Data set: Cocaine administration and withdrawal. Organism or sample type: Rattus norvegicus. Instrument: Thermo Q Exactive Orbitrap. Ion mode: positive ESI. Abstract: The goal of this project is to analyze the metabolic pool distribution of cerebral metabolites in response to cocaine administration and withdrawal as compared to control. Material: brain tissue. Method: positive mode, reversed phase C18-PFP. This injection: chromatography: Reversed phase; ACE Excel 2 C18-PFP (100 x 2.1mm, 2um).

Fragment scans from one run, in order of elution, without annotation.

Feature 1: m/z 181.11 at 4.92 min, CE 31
132.16	3
133.16	66
134.15	100
135.09	24
149.06	8
160.96	2
162.04	5
163.09	7

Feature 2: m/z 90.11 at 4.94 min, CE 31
57.15	4
58.16	3
59.73	4
60.89	11
61.97	94
72.03	100
73.13	5
90.28	5

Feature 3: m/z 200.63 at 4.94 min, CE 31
74.18	3
93.26	3
99.24	3
100.23	3
110.96	8
112.15	4
113.09	3
126.16	4
127.20	6
129.14	9
130.18	33
131.25	3
137.16	3
140.11	4
141.14	5
143.10	23
145.23	4
152.20	3
154.03	100
155.05	17
156.08	12
157.10	24
158.04	6
159.09	12
164.19	8
165.16	10
166.97	3
168.07	21
169.11	31
170.92	6
172.15	7
173.05	22
182.21	44
183.08	61
184.09	3
187.01	2

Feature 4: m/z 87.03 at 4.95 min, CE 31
55.13	19
57.18	3
59.23	2
69.12	100

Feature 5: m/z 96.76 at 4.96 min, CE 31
55.12	69
55.91	6
66.92	2
69.02	100
70.31	5
79.09	58

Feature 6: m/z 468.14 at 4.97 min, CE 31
322.88	21
326.27	24
328.37	20
335.34	18
357.11	13
365.22	12
369.05	22
371.31	11
377.40	20
379.40	14
381.04	15
383.56	28
389.27	31
392.31	26
393.19	30
394.38	28
395.13	16
405.13	28
406.55	16
407.71	23
410.89	22
421.35	30
422.98	17
424.03	24
431.22	22
435.32	41
436.36	41
439.16	45
440.93	11
447.22	12
449.25	100
450.21	51
452.02	11
452.68	12
458.07	16
459.07	14

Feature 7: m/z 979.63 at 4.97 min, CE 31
317.81	6
369.12	12
383.46	8
423.26	9
536.75	8
648.93	12
760.92	7
792.69	30
807.21	11
819.52	16
836.43	7
837.76	17
843.08	16
865.15	19
869.57	10
880.16	10
888.86	20
892.32	8
901.39	9
927.08	7
927.88	11
935.57	14
944.73	23
946.22	7
950.32	11
951.43	31
955.25	13
958.35	100
960.18	10
961.22	8
962.30	10
963.84	19
965.03	34
968.07	17
977.83	10
979.44	12

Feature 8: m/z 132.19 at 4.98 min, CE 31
86.23	100
88.98	2

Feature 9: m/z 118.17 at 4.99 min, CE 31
72.12	100

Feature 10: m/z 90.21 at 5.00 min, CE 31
61.50	40
62.18	61
72.06	100
73.10	4
90.10	4

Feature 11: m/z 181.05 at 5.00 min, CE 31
132.22	4
133.12	64
134.13	100
135.08	23
149.02	7
161.02	2
162.03	4
163.07	8

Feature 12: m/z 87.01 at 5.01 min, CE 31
55.10	52
57.17	6
69.10	100

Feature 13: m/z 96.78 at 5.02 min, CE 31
55.15	100
59.26	7
67.17	19
68.39	10
69.21	52
79.15	49

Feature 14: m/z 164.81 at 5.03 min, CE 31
132.01	12
133.14	100
133.99	3

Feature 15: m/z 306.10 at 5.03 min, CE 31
144.51	2
145.18	8
216.15	2
216.89	6
288.21	9
288.90	100

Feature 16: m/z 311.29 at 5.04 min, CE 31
135.08	7
157.15	5
167.12	15
177.30	12
182.88	9
184.98	6
195.14	6
204.91	13
211.39	8
223.21	5
237.12	9
244.22	6
245.96	6
247.26	5
250.94	26
257.11	10
264.17	7
264.91	7
265.99	15
267.20	10
273.99	7
275.38	13
276.89	6
278.63	51
279.37	25
280.35	14
281.07	13
282.40	9
283.14	6
291.77	27
293.02	100
294.11	40
294.86	12
296.96	15
306.22	8
311.30	96

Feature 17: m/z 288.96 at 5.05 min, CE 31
100.14	2
118.17	11
144.14	9
145.05	5
243.07	5
255.93	3
257.09	4
270.24	100
271.24	30

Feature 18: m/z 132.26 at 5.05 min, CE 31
86.15	100
89.10	2

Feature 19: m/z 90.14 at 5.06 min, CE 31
59.17	2
61.33	33
62.09	60
71.07	3
72.12	100
73.00	3
90.19	5

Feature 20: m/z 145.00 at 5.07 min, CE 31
73.11	12
84.09	2
85.14	100
86.17	6
88.14	3
98.17	9
99.10	8
101.05	3
103.21	7
113.08	3
116.15	4
117.14	2
126.17	7
127.16	78

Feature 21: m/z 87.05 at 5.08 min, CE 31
55.18	100
57.22	8
69.09	69

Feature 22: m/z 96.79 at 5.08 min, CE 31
55.23	71
67.23	18
68.27	14
69.23	100
79.00	40

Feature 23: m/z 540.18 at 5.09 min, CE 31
251.09	18
265.36	12
307.31	15
313.11	14
320.53	19
323.04	17
411.27	17
424.97	14
436.66	17
443.65	20
449.39	19
452.49	12
458.73	13
477.16	25
478.52	20
479.25	12
482.72	13
493.23	23
496.41	12
497.41	16
503.37	13
505.46	22
506.95	66
507.59	21
509.22	23
510.45	14
511.32	39
513.31	19
515.00	16
519.49	12
520.90	52
521.62	79
522.50	63
523.26	100
526.92	25
530.49	25

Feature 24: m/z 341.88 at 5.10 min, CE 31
295.13	4
309.04	6
310.24	4
311.15	2
323.28	6
325.00	100

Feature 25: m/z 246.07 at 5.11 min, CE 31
84.18	3
113.17	3
144.47	2
147.21	3
156.11	9
157.15	4
171.16	6
173.07	4
174.18	3
175.18	3
180.26	2
185.15	3
187.17	3
190.15	3
191.09	2
192.18	2
199.17	15
200.09	14
201.09	15
202.04	4
203.07	13
210.15	2
213.10	28
214.11	21
214.96	13
216.07	3
217.16	11
218.15	5
219.08	5
227.10	35
228.33	45
229.18	100
230.22	2
230.98	6
232.10	6
237.65	15

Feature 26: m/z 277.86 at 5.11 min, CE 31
113.00	10
171.18	8
177.11	7
179.21	8
197.17	7
201.06	55
201.92	8
203.23	13
204.12	11
205.15	9
215.00	9
217.12	17
218.19	8
219.22	23
220.49	12
221.26	20
222.23	8
231.14	26
232.52	13
233.15	14
234.26	19
235.23	68
236.19	10
241.29	23
244.98	89
246.07	29
247.08	10
248.47	22
249.19	21
250.04	12
251.08	10
259.15	100
260.05	58
261.19	23
262.27	12
263.03	15

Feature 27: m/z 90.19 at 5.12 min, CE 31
58.81	2
60.88	23
61.88	82
72.05	100
73.11	6
90.16	3

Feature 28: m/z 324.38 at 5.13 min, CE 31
100.13	32
101.18	2
113.12	10
128.15	3
191.12	3
206.25	2
207.24	4
220.32	4
221.31	11
222.21	3
225.23	3
230.24	2
235.34	3
239.35	3
243.22	4
244.24	7
245.33	4
249.17	2
250.30	3
258.24	6
259.31	4
260.36	2
261.26	6
262.29	8
263.34	3
277.25	3
278.34	2
280.31	8
286.37	9
287.36	21
288.31	20
289.35	2
304.19	4
305.31	30
306.31	100
307.31	12

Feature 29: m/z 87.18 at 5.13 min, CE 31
55.10	100
57.18	7
69.15	70
87.12	4

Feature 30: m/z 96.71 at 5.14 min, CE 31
55.13	100
67.36	6
69.15	63
78.04	4
79.13	60
97.10	14

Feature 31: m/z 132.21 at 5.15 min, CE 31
86.12	100
89.04	3

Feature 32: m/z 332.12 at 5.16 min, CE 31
285.11	3
297.11	100
299.06	4
313.16	6
314.15	3
315.10	8

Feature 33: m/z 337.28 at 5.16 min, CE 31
127.05	16
165.23	5
179.15	5
185.14	6
193.21	6
197.12	11
207.18	5
221.12	5
223.28	7
245.24	6
249.19	11
263.20	65
265.22	6
275.32	6
277.24	12
278.23	6
279.17	6
281.26	7
287.14	8
291.17	12
292.96	6
293.77	7
294.92	9
304.87	100
306.20	7
307.16	9
308.46	9
309.20	4
312.59	4
318.65	26
319.25	83
320.09	18
322.84	9
329.30	5
332.37	5
337.29	12

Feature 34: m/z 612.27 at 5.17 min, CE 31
266.96	10
310.41	16
311.42	10
350.04	11
351.17	10
354.99	23
356.16	44
357.02	11
373.99	10
395.51	10
400.38	11
406.66	11
431.25	11
497.27	12
539.37	16
548.72	10
549.57	12
551.16	17
552.84	13
565.18	55
566.37	16
567.38	12
575.01	12
575.99	12
577.26	22
579.35	33
580.65	21
581.45	19
592.53	15
593.46	57
594.58	38
595.30	100
597.51	10
599.23	24
599.94	12
600.68	12

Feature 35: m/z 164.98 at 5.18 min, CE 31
132.08	8
132.99	100
133.93	2

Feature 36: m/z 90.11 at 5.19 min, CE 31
57.30	4
60.84	8
61.90	64
72.13	100
73.03	3
90.14	4

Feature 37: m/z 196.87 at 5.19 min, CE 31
81.12	4
85.22	7
95.06	5
109.18	11
112.93	6
119.01	4
121.24	4
123.16	13
124.12	41
125.06	6
135.13	4
136.25	4
137.10	20
138.09	8
139.08	7
140.19	4
141.14	3
147.09	12
150.03	18
151.15	15
152.05	8
153.07	21
154.05	20
155.16	7
161.22	7
163.23	7
164.02	38
165.15	47
166.11	6
167.06	37
168.13	17
169.22	18
178.02	34
179.08	100
180.16	4
182.13	4

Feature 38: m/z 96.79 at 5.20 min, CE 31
55.10	54
68.01	8
69.07	23
70.14	8
79.05	100
81.23	9
86.10	13

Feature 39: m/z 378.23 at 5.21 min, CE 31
144.39	4
145.09	23
215.55	2
216.82	13
288.36	5
289.00	28
360.91	100

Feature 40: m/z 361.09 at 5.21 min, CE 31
222.90	15
229.21	16
246.74	16
268.57	18
270.72	13
281.37	21
284.08	14
286.89	15
291.07	17
300.05	33
301.02	20
302.05	14
304.07	16
304.96	19
314.32	23
315.07	25
316.04	42
316.95	22
318.17	25
324.16	12
327.29	21
328.15	30
329.11	74
330.17	54
331.18	30
332.22	45
333.09	31
333.86	17
342.41	88
343.33	64
344.27	29
345.24	14
346.15	13
347.13	15
351.29	19
361.22	100
